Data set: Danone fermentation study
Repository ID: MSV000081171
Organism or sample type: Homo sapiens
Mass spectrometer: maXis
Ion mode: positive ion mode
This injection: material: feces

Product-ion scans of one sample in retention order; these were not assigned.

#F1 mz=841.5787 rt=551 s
+++ > 20 %: [87.0443 / 839.5961 / 839.9130 / 841.5770]
++ 5–20 %: [81.0308 / 115.0767 / 175.1316 / 176.1455 / 203.1318 / 261.1685 / 357.1840 / 649.4164 / 756.4992 / 791.5324 / 820.5488 / 821.0551 / 821.5537 / 837.4615 / 838.6066 / 838.7169 / 839.0967 / 839.3260]

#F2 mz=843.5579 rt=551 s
+++ > 20 %: [87.0438 / 841.0789 / 841.5821 / 843.5579]
++ 5–20 %: [820.5543 / 821.0520]
+ ≤ 5 %: [117.0934 / 157.1207 / 175.1329 / 203.1292 / 229.1399 / 258.1618 / 675.9828 / 807.9956 / 821.5667 / 822.0638 / 839.5959 / 840.6111 / 840.8325 / 840.8937 / 841.2249 / 841.8911]

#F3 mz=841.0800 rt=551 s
+++ > 20 %: [87.0431 / 820.5433 / 839.1070 / 841.0797]
++ 5–20 %: [81.0277 / 101.0984 / 117.0898 / 145.0844 / 200.1193 / 203.1298 / 229.1425 / 233.1741 / 258.1667 / 261.1731 / 417.2432 / 515.3310 / 821.0622 / 821.5699 / 837.5649 / 838.6023 / 839.2515 / 839.5363]

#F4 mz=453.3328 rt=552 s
+++ > 20 %: [187.0365 / 453.3340]
++ 5–20 %: [205.0504 / 451.3846]
+ ≤ 5 %: [89.0577 / 95.0815 / 149.1360 / 155.0132 / 156.0652 / 177.0919 / 188.0412 / 233.1187 / 256.1184 / 264.9470 / 358.0271 / 383.2827 / 394.0254 / 400.0831 / 433.4192 / 450.2199 / 451.1701 / 451.2210]

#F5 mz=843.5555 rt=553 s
+++ > 20 %: [841.0798 / 841.5815 / 843.5579]
++ 5–20 %: [87.0439 / 820.5511 / 821.0527]
+ ≤ 5 %: [117.0908 / 200.1245 / 204.1325 / 229.1422 / 258.1705 / 429.2832 / 591.3654 / 808.0073 / 821.5601 / 839.5900 / 839.9160 / 840.8818 / 840.9475 / 841.2352 / 841.4798 / 841.9058]

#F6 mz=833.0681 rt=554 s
+++ > 20 %: [87.0438 / 229.1416 / 258.1648]
++ 5–20 %: [81.0295 / 117.0899 / 145.0853 / 157.1181 / 175.1329 / 203.1275 / 204.1330 / 233.1746 / 234.1797 / 244.1681 / 255.1549 / 261.1678 / 287.1828 / 316.2121 / 324.2582 / 475.3015 / 821.5256 / 829.6614 / 830.5486]

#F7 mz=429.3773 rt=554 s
+++ > 20 %: [427.3069]
++ 5–20 %: [86.1015 / 122.0735 / 137.0605 / 141.0900 / 149.0989 / 161.0941 / 163.1080 / 165.0901 / 166.0978 / 167.0702 / 175.0783 / 177.0918 / 191.1003 / 202.1359 / 203.1183 / 205.1305 / 219.1350 / 228.7359 / 247.1677 / 262.1942 / 358.2828]

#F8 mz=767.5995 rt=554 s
+++ > 20 %: [763.8393 / 764.1870 / 764.5234 / 764.8585 / 765.5889 / 767.6036]
++ 5–20 %: [99.0827 / 101.0717 / 117.0919 / 148.0038 / 157.1216 / 166.1358 / 233.1731 / 235.1626 / 264.1819 / 337.1010 / 365.1449 / 763.5044 / 763.5488 / 764.6367 / 765.1773 / 765.5156]

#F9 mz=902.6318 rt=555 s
+++ > 20 %: [900.1422 / 900.6512 / 902.6290]
++ 5–20 %: [99.0798 / 117.0928 / 157.1345 / 175.0992 / 175.1362 / 233.1765 / 587.5410 / 588.5447 / 734.5428 / 735.5286 / 736.5430 / 741.6542 / 815.5538 / 895.9870 / 898.6465 / 899.6665 / 899.9730 / 900.5645 / 901.1206]

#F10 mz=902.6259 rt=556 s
+++ > 20 %: [899.6797 / 900.1497 / 900.6498 / 902.6262]
++ 5–20 %: [99.0824 / 117.0893 / 175.1346 / 587.5577 / 735.5424 / 898.6666 / 899.1143 / 899.1689 / 899.9716 / 900.3057 / 901.0875]
+ ≤ 5 %: [87.0419 / 186.1234 / 476.3437 / 616.7187 / 621.4180 / 734.5280 / 736.5447]

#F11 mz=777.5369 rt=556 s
+++ > 20 %: [693.9938 / 775.0551 / 775.5609 / 777.5363]
++ 5–20 %: [87.0433 / 99.0784 / 157.1233 / 175.1328 / 206.1353 / 233.1751 / 372.1037 / 541.9565 / 694.9802 / 736.0315 / 773.5978 / 775.5092]
+ ≤ 5 %: [227.1454 / 290.7246 / 591.3866 / 773.4675 / 774.6259 / 775.6628]

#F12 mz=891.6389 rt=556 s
+++ > 20 %: [117.0915 / 175.1333 / 270.7123 / 291.2143 / 563.3850 / 889.6591]
++ 5–20 %: [115.0754 / 155.1162 / 157.1214 / 186.1382 / 215.1422 / 233.1812 / 273.1863 / 273.6945 / 299.7278 / 323.2561 / 360.2461 / 428.3005 / 610.1946 / 735.4905 / 864.5822 / 887.6112]

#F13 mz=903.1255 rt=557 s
+++ > 20 %: [900.1453 / 900.6463 / 903.1281]
++ 5–20 %: [117.0910 / 175.1326 / 734.5359 / 899.6877 / 901.1525 / 901.6118]
+ ≤ 5 %: [87.0429 / 99.0793 / 233.1743 / 244.1668 / 273.1731 / 291.2231 / 587.5490 / 735.5378 / 898.6913 / 899.1199 / 899.5975 / 899.6258 / 900.5690]

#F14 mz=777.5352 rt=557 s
+++ > 20 %: [693.9884 / 775.5535 / 777.5357]
++ 5–20 %: [117.0896 / 157.1211 / 186.1282 / 449.9600 / 694.9971 / 736.0399 / 775.0680 / 775.5043]
+ ≤ 5 %: [132.1001 / 177.1168 / 235.1559 / 301.1400 / 322.2178 / 414.3065 / 579.9817 / 737.0291 / 742.2095 / 774.6264 / 776.0021]

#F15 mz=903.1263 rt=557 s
+++ > 20 %: [900.1426 / 900.6497 / 903.1268]
++ 5–20 %: [899.6324 / 901.1497 / 901.6253]
+ ≤ 5 %: [81.0297 / 99.0794 / 175.1337 / 244.1703 / 447.2902 / 587.5513 / 621.4173 / 734.5304 / 899.1373 / 899.2682 / 899.6766 / 899.9765 / 900.7328 / 900.9908 / 901.0597 / 901.5571]

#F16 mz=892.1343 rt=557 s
+++ > 20 %: [117.0901 / 175.1324 / 215.1457 / 233.1743 / 244.1669 / 273.1884 / 291.2198 / 302.2060 / 389.2564 / 889.6646]
++ 5–20 %: [157.1232 / 186.1228 / 331.7207 / 359.2365 / 429.2811 / 447.2920 / 503.3169 / 505.3339 / 563.3882 / 677.4509 / 853.5813 / 854.5764]

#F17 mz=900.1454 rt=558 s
+++ > 20 %: [898.1489 / 900.1497]
++ 5–20 %: [81.0296 / 87.0435 / 117.0927 / 175.1302 / 233.1730 / 235.1330 / 252.1009 / 273.1918 / 302.2059 / 311.7204 / 313.1982 / 389.2443 / 487.3228 / 563.3790 / 621.4008 / 679.4453 / 737.4865 / 836.5798 / 897.6251 / 897.6839]

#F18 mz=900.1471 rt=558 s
+++ > 20 %: [117.0910 / 900.1506]
++ 5–20 %: [87.0442 / 175.1342 / 233.1757 / 234.1784 / 291.2202 / 331.2201 / 563.3740 / 564.3696 / 621.4245 / 622.4140 / 679.4488 / 735.5511 / 738.4955 / 795.5406 / 841.2391 / 896.6630 / 897.6575 / 898.1703 / 898.6126]
+ ≤ 5 %: [215.1445]

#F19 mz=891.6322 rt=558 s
+++ > 20 %: [101.0944 / 117.0905 / 175.1341 / 215.1468 / 233.1759 / 302.2061 / 853.5812 / 889.6448]
++ 5–20 %: [87.0412 / 115.0758 / 186.1267 / 244.1624 / 273.1886 / 291.2122 / 311.2135 / 429.2744 / 447.2882 / 621.4150 / 679.4563 / 737.5005 / 888.0975 / 888.6093]

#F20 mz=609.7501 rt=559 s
+++ > 20 %: [609.7471]
++ 5–20 %: [99.0796 / 227.2034 / 267.1787 / 313.2014 / 423.3690 / 606.4832 / 606.5361]
+ ≤ 5 %: [101.0955 / 117.0942 / 175.1330 / 273.1838 / 286.1913 / 506.3440 / 593.2435 / 607.3473]

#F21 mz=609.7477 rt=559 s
+++ > 20 %: [609.7478]
++ 5–20 %: [81.0312 / 87.0415 / 175.1323 / 389.2472 / 607.4931]
+ ≤ 5 %: [117.0891 / 135.1192 / 157.1240 / 186.1221 / 207.1241 / 244.1599 / 248.1637 / 267.1776 / 331.2073 / 342.7234 / 383.2710 / 563.3873 / 583.3835 / 607.4254 / 607.5530 / 607.7643]

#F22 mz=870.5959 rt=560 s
+++ > 20 %: [87.0444 / 203.1260 / 849.5678 / 850.5701 / 867.6311 / 870.6011]
++ 5–20 %: [117.0903 / 157.1217 / 175.1339 / 200.1206 / 207.1236 / 244.1687 / 331.2521 / 417.2535 / 505.3419 / 765.5013 / 850.0719 / 866.5897 / 867.7114 / 868.1154 / 868.5615 / 868.6259]

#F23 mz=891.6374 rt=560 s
+++ > 20 %: [99.0806 / 117.0903 / 175.1327 / 186.1250 / 215.1452 / 233.1753 / 244.1662 / 273.1880 / 291.2128 / 302.2106 / 889.6611]
++ 5–20 %: [81.0290 / 87.0428 / 101.0948 / 115.0746 / 157.1222 / 331.2288 / 360.2477 / 389.2551 / 563.3752 / 621.4158 / 887.6052]

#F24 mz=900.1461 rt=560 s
+++ > 20 %: [117.0900 / 175.1331 / 900.1479]
++ 5–20 %: [99.0764 / 115.0724 / 215.1495 / 215.1611 / 233.1767 / 291.2122 / 447.2994 / 545.3671 / 563.3781 / 587.5466 / 621.4189 / 679.4669 / 737.4941 / 737.5432 / 795.5456 / 853.5964 / 892.1436 / 897.6558 / 898.1646]

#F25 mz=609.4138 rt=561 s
+++ > 20 %: [609.4115]
++ 5–20 %: [81.0298 / 87.0431 / 175.1309 / 186.1230 / 233.1746 / 244.1555 / 247.8273 / 389.2431 / 447.2934 / 467.3168 / 563.3705]
+ ≤ 5 %: [99.0801 / 101.0949 / 157.1040 / 228.8094 / 229.1502 / 267.1766 / 325.2206 / 351.2286 / 496.3236 / 503.3392]

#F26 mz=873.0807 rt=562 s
+++ > 20 %: [87.0425 / 870.0988 / 870.6052 / 871.1082 / 873.0797]
++ 5–20 %: [849.5745 / 850.0797 / 850.5728]
+ ≤ 5 %: [81.0303 / 145.0854 / 157.1273 / 186.1229 / 207.1209 / 261.1670 / 302.2111 / 341.1895 / 415.2367 / 417.2423 / 515.3257 / 820.5589 / 821.0565 / 870.5109]

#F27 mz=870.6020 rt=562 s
+++ > 20 %: [87.0436 / 849.5732 / 850.0746 / 867.6190 / 870.5992]
++ 5–20 %: [81.0294 / 99.0802 / 145.0856 / 175.1348 / 200.1212 / 203.1289 / 255.1647 / 371.2426 / 475.2870 / 475.3121 / 554.3927 / 699.4899 / 850.5760 / 851.0731 / 868.1096 / 868.5771 / 868.6322]

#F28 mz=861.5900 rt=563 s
+++ > 20 %: [87.0441 / 117.0906 / 203.1294 / 258.1620]
++ 5–20 %: [99.0792 / 108.0839 / 145.0845 / 175.1328 / 200.1214 / 229.1403 / 233.1714 / 234.1806 / 244.1641 / 256.1656 / 287.1880 / 349.2536 / 621.4463 / 662.6087 / 680.6307 / 857.6270 / 858.6237 / 859.6413]

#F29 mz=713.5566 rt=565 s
+++ > 20 %: [713.5544]
++ 5–20 %: [117.0887 / 186.1400 / 291.2119 / 337.2542 / 711.5080 / 711.5660]
+ ≤ 5 %: [87.0457 / 173.1392 / 173.1559 / 228.1952 / 228.8197 / 284.2257 / 307.2560 / 313.1715 / 337.0961 / 368.1557 / 388.3061 / 395.1127 / 651.3316 / 710.1270 / 710.8080]

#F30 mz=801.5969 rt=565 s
+++ > 20 %: [801.6061]
++ 5–20 %: [99.0798 / 117.0902 / 157.1193 / 195.1162 / 199.8810 / 200.1223 / 215.1669 / 227.2000 / 228.2065 / 631.4942 / 797.6716 / 798.5220 / 798.5855 / 799.5271 / 799.5760 / 800.0187]
+ ≤ 5 %: [98.1029 / 212.1436 / 300.1270 / 335.1978 / 688.5817]

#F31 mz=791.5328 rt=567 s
+++ > 20 %: [791.5358]
++ 5–20 %: [99.0799 / 157.1239 / 175.1330 / 177.1167 / 206.1420 / 227.2033 / 429.2791 / 769.0358 / 787.5511 / 789.0519 / 789.5549]
+ ≤ 5 %: [87.0444 / 117.0901 / 215.1665 / 235.1685 / 264.1841 / 768.5223 / 769.5324 / 770.5129 / 788.5459 / 788.6357]

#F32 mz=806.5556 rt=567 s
+++ > 20 %: [804.0936 / 804.5886 / 806.5567]
++ 5–20 %: [81.0324 / 101.0955 / 115.0753 / 157.1246 / 175.1336 / 203.1258 / 206.1409 / 215.1364 / 293.2095 / 466.2985 / 651.2846 / 699.4058 / 802.5612 / 802.6099 / 802.8732 / 803.0811 / 803.2274 / 803.5467 / 803.6119]

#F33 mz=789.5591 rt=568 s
+++ > 20 %: [157.1210 / 768.5250 / 769.5374 / 785.5185 / 786.0264 / 786.5420 / 787.0372 / 787.5664 / 788.0404 / 789.5578]
++ 5–20 %: [99.0099 / 117.0884 / 145.0828 / 325.3192 / 445.2285 / 483.2900 / 561.3793 / 625.2855 / 739.4962 / 769.0298 / 771.5128 / 787.4095]

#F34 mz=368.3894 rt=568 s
+++ > 20 %: [366.1378 / 368.3907]
++ 5–20 %: [83.0849 / 207.0293 / 366.0999]
+ ≤ 5 %: [88.0722 / 96.0780 / 97.0883 / 140.9627 / 158.1589 / 181.9998 / 183.0627 / 185.1011 / 187.1319 / 200.1996 / 243.0959 / 252.1886 / 286.0102 / 303.0862 / 309.1244 / 312.3110 / 347.2155]

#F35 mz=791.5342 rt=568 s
+++ > 20 %: [789.0533 / 789.5614 / 791.5339]
++ 5–20 %: [81.0304 / 97.0639 / 115.0741 / 157.1215 / 177.1172 / 206.1393 / 215.1671 / 227.1984 / 255.1568 / 290.7307 / 297.1821 / 768.5330 / 788.0483 / 788.5542]
+ ≤ 5 %: [99.0807 / 117.0882 / 411.2671 / 739.5248 / 787.5172]

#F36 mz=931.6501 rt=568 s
+++ > 20 %: [929.1631 / 929.6598 / 931.6461]
++ 5–20 %: [87.0443 / 117.0873 / 175.1295 / 928.1931 / 928.6106]
+ ≤ 5 %: [115.0765 / 131.0335 / 147.0964 / 157.1238 / 200.1227 / 268.1623 / 313.1982 / 490.8625 / 587.5582 / 677.4474 / 699.4763 / 881.2359 / 927.7171 / 928.6664]

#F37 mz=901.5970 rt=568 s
+++ > 20 %: [899.6313 / 901.6004]
++ 5–20 %: [87.0425 / 117.0919 / 175.1337 / 897.6636 / 899.1246]
+ ≤ 5 %: [203.1248 / 215.1445 / 291.2133 / 306.2027 / 360.2498 / 505.3320 / 680.4598 / 815.5375 / 850.0685 / 850.1203 / 878.5826 / 879.0898 / 897.9586 / 898.6478 / 898.7017]

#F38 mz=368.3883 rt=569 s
+++ > 20 %: [366.1390 / 368.3886]
++ 5–20 %: [365.1453]
+ ≤ 5 %: [102.0918 / 128.1088 / 135.1188 / 157.0791 / 162.0999 / 190.9588 / 215.0212 / 228.2375 / 235.1700 / 237.1167 / 267.0534 / 270.2730 / 291.2181 / 301.0015 / 305.9738 / 313.1451 / 339.2003 / 349.3526 / 366.6746]

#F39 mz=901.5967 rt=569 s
+++ > 20 %: [899.1244 / 899.6246 / 901.6007]
++ 5–20 %: [87.0430 / 878.5889 / 879.1028]
+ ≤ 5 %: [81.0309 / 117.0898 / 175.1348 / 201.1364 / 203.1291 / 233.1781 / 258.1697 / 341.1927 / 365.1310 / 735.4819 / 815.5783 / 855.5982 / 879.5864 / 880.1110 / 897.6752 / 898.6334]

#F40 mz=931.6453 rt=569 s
+++ > 20 %: [929.1636 / 931.6448]
++ 5–20 %: [117.0908 / 929.6771 / 930.1009]
+ ≤ 5 %: [81.0306 / 115.0758 / 175.1327 / 254.9973 / 468.3487 / 503.3209 / 546.7121 / 563.3651 / 587.5516 / 679.4666 / 853.5804 / 880.2950 / 880.6117 / 907.6025 / 927.6857 / 928.6675 / 929.5475]

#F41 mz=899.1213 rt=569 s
+++ > 20 %: [87.0430 / 878.5859 / 879.1036 / 897.1417 / 899.1205]
++ 5–20 %: [115.0767 / 117.0894 / 159.1379 / 175.1346 / 203.1261 / 261.1705 / 291.2318 / 341.1889 / 355.2448 / 359.2057 / 371.2360 / 505.3365 / 815.5621 / 816.0875 / 879.6099 / 880.0995 / 897.6040]

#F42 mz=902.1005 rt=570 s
+++ > 20 %: [899.1249 / 899.6216 / 900.1258 / 902.1014]
++ 5–20 %: [87.0433 / 878.5882 / 879.0948]
+ ≤ 5 %: [203.1303 / 233.1748 / 737.4923 / 849.5825 / 879.0399 / 879.5970 / 897.6424 / 898.1065 / 898.1697 / 898.6642 / 898.9335 / 899.2773 / 899.5024 / 899.9544 / 900.4663]

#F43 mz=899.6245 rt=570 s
+++ > 20 %: [87.0433 / 878.5922 / 879.0978 / 896.6360 / 897.1505 / 899.6244]
++ 5–20 %: [81.0300 / 117.0904 / 175.1323 / 200.1120 / 203.1260 / 355.2443 / 447.2886 / 457.2658 / 522.4673 / 737.4987 / 850.0729 / 855.5962 / 879.6041 / 880.0842 / 897.6500 / 897.7068]

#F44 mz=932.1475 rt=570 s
+++ > 20 %: [932.1478]
++ 5–20 %: [929.1699 / 929.6608 / 930.1682 / 930.6352]
+ ≤ 5 %: [87.0432 / 117.0920 / 175.1348 / 186.1260 / 233.1765 / 273.1954 / 302.2066 / 313.1949 / 360.7527 / 447.3010 / 679.4584 / 795.5466 / 844.0557 / 911.6413 / 927.6281 / 928.5963 / 928.6390]

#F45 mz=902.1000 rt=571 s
+++ > 20 %: [899.1177 / 899.6238 / 900.1291 / 902.1013]
++ 5–20 %: [87.0441 / 878.5961 / 879.0984]
+ ≤ 5 %: [117.0903 / 157.1246 / 200.1259 / 203.1283 / 204.1310 / 816.5668 / 823.5352 / 879.5994 / 880.1038 / 897.6414 / 898.6414 / 898.9532 / 899.2806 / 899.5110 / 899.9697]

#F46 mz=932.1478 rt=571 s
+++ > 20 %: [929.1660 / 932.1475]
++ 5–20 %: [929.6679 / 930.1723 / 930.6432]
+ ≤ 5 %: [115.0747 / 117.0902 / 175.1330 / 186.1214 / 233.1736 / 273.1847 / 313.2008 / 447.2989 / 505.3362 / 603.4017 / 621.4208 / 679.4564 / 737.5103 / 795.5424 / 928.1578 / 928.6393 / 928.6816]

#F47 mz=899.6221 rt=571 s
+++ > 20 %: [87.0435 / 878.5901 / 879.0919 / 896.6346 / 899.6232]
++ 5–20 %: [81.0308 / 99.0818 / 117.0895 / 157.1270 / 175.1302 / 203.1284 / 233.1713 / 261.1676 / 359.2009 / 815.0462 / 849.5707 / 850.0690 / 879.6028 / 881.5743 / 897.1373 / 897.2853 / 897.6431]

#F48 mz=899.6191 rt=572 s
+++ > 20 %: [87.0438 / 878.5950 / 879.0987 / 879.5969 / 899.6235]
++ 5–20 %: [99.0803 / 101.0957 / 117.0890 / 139.0737 / 145.0878 / 175.1344 / 204.1296 / 233.1763 / 417.2431 / 475.2982 / 613.4143 / 850.0801 / 855.5959 / 880.0984 / 896.6382 / 897.1417 / 897.6492]

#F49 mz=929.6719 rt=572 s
+++ > 20 %: [175.1336 / 929.6709]
++ 5–20 %: [117.0902 / 157.1033 / 233.1761 / 273.1870 / 313.1979 / 389.2488 / 438.2945 / 447.2989 / 621.4196 / 679.4560 / 737.4940 / 738.5032 / 795.5412 / 796.5426 / 844.5599 / 911.6271 / 918.6729 / 926.7043 / 927.2002 / 927.6936]

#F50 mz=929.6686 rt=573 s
+++ > 20 %: [929.6720]
++ 5–20 %: [117.0921 / 175.1332 / 215.1485 / 233.1771 / 291.2119 / 313.2007 / 389.2505 / 447.2995 / 563.3840 / 621.4174 / 622.4183 / 679.4607 / 737.5047 / 795.5500 / 796.5347 / 907.6349 / 911.6281 / 912.6470 / 926.6967 / 927.7004 / 928.1640]

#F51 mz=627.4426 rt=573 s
+++ > 20 %: [625.5005]
++ 5–20 %: [81.0313 / 87.0447 / 117.0928 / 175.1321 / 186.1303 / 233.1760 / 247.8359 / 267.1826 / 273.1949 / 302.2051 / 364.2515 / 389.2528 / 447.2950 / 503.3132 / 621.4290 / 625.4421 / 625.5742 / 627.4422]
+ ≤ 5 %: [99.0805 / 215.1451 / 321.1638]

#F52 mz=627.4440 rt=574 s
+++ > 20 %: [625.4998]
++ 5–20 %: [81.0326 / 115.0747 / 117.0896 / 175.1336 / 186.1267 / 215.1420 / 233.1821 / 244.1707 / 247.8283 / 248.1628 / 255.1568 / 267.1777 / 273.1845 / 317.1718 / 389.2545 / 437.7906 / 447.2995 / 621.4171 / 622.4313 / 625.3297 / 627.4407]

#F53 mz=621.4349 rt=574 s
+++ > 20 %: [117.0900 / 186.1245 / 227.2004 / 233.1738 / 244.1677 / 447.2892 / 505.3376 / 619.3658 / 619.4316]
++ 5–20 %: [81.0289 / 99.0789 / 101.0957 / 115.0750 / 175.1368 / 187.1246 / 204.1505 / 215.1396 / 302.2154 / 380.2404 / 526.3510 / 564.3811 / 618.7586]

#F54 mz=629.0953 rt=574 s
+++ > 20 %: [629.0967]
++ 5–20 %: [81.0298 / 117.0905 / 175.1337 / 186.1253 / 215.1467 / 267.1777 / 625.5002 / 626.5048 / 627.4995]
+ ≤ 5 %: [99.0768 / 101.0939 / 157.1200 / 233.1737 / 247.8287 / 302.2052 / 317.1769 / 325.2187 / 409.2696 / 447.2954 / 496.3326 / 621.4252]

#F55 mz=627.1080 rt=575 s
+++ > 20 %: [625.5017]
++ 5–20 %: [99.0788 / 117.0914 / 157.1043 / 157.1236 / 175.1317 / 215.1465 / 244.1648 / 247.8322 / 267.1779 / 331.2282 / 344.9081 / 351.2238 / 380.2464 / 389.2485 / 390.2475 / 447.3020 / 467.3213 / 621.7557 / 625.3893 / 625.4510]
+ ≤ 5 %: [513.2620]

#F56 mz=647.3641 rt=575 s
+++ > 20 %: [337.1034 / 647.3652]
++ 5–20 %: [174.0680 / 248.1585 / 397.2311 / 642.0075 / 644.4480 / 645.5024]
+ ≤ 5 %: [103.0381 / 117.0899 / 133.9746 / 151.1130 / 175.1302 / 227.2011 / 264.2829 / 304.7243 / 344.8503 / 367.2513 / 493.2794 / 593.5576 / 614.5503 / 643.6194]

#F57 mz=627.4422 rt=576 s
+++ > 20 %: [625.4998]
++ 5–20 %: [81.0289 / 99.0804 / 117.0918 / 157.1034 / 175.1340 / 186.1225 / 233.1753 / 244.1659 / 247.8306 / 273.1868 / 317.1689 / 325.2170 / 409.2680 / 447.2864 / 513.2552 / 569.3205 / 621.4080 / 625.3052 / 625.3594 / 625.4019 / 627.4405]

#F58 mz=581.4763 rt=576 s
+++ > 20 %: [581.4766]
++ 5–20 %: [87.0430 / 296.2623 / 579.3970 / 579.5361]
+ ≤ 5 %: [97.1029 / 115.1153 / 164.9197 / 171.1029 / 191.1406 / 227.2046 / 242.2845 / 261.1275 / 287.1786 / 310.3012 / 322.2713 / 339.3395 / 494.5818 / 526.5081 / 566.5294 / 579.1801 / 579.4647]

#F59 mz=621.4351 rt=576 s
+++ > 20 %: [117.0905 / 175.1330 / 227.2016 / 247.8292 / 267.1803 / 389.2436 / 438.2875 / 447.2892 / 583.3881 / 619.3696 / 619.4562]
++ 5–20 %: [186.1255 / 215.1541 / 228.8162 / 409.2627 / 409.7709 / 429.2860 / 487.3303 / 505.3419 / 554.3639 / 573.3684 / 619.0779]

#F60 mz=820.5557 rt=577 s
+++ > 20 %: [818.0786 / 818.5743 / 820.5558]
++ 5–20 %: [99.0805 / 137.1062 / 157.1240 / 175.1299 / 215.1629 / 233.1768 / 235.1586 / 337.1069 / 797.5526 / 798.0536 / 816.0676 / 816.5681 / 817.5692 / 817.6207]
+ ≤ 5 %: [87.0440 / 206.1292 / 291.2139 / 799.5303 / 817.0508]
